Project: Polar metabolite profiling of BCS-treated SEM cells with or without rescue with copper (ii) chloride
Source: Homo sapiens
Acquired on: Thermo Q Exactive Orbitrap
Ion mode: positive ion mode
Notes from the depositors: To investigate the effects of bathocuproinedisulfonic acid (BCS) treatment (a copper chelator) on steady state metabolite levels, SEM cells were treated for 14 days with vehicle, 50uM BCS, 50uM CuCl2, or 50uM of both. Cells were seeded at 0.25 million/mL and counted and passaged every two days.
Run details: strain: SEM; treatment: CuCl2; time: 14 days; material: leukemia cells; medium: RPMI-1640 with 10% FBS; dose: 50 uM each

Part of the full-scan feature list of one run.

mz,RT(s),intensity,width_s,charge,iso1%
691.308,108,9.5e5,7,-,-
672.269,108,8.6e5,9,-,-
391.283,109,2.0e7,9,1,26
149.023,109,1.0e7,10,1,10
768.545,109,8.1e6,12,1,48
752.550,109,4.2e6,13,1,57
425.010,109,2.1e6,10,-,-
778.566,109,1.9e6,15,1,51
406.998,109,1.5e6,10,-,-
858.591,109,1.3e6,9,1,42
90.065,109,1.0e6,7,-,-
442.036,111,3.7e7,10,1,17
808.579,111,2.6e7,12,1,49
834.596,111,1.7e7,12,1,55
806.564,111,1.5e7,12,1,51
832.581,111,1.4e7,12,1,53
474.008,111,8.7e6,10,1,20
836.605,111,8.3e6,13,1,47
744.550,111,4.3e6,13,1,41
768.582,111,3.8e6,12,1,52
792.583,111,3.6e6,12,1,63
794.561,111,2.5e6,12,1,41
118.065,111,2.3e6,4,-,-
312.325,111,2.2e6,9,-,-
818.600,111,2.2e6,10,1,45
105.033,111,2.1e6,4,-,-
856.576,111,2.0e6,9,1,57
338.341,111,1.9e6,9,1,34
796.577,111,1.7e6,12,1,45
446.991,111,1.7e6,9,-,-
804.548,111,1.5e6,10,1,48
860.608,111,1.5e6,12,1,56
854.562,111,1.2e6,10,1,57
830.565,111,1.2e6,10,1,51
700.566,111,1.1e6,12,-,-
399.249,111,1.0e6,13,-,-
866.032,111,8.8e5,9,1,44
840.636,111,8.4e5,17,1,60
760.577,112,1.2e8,13,1,46
786.594,112,8.9e7,12,1,48
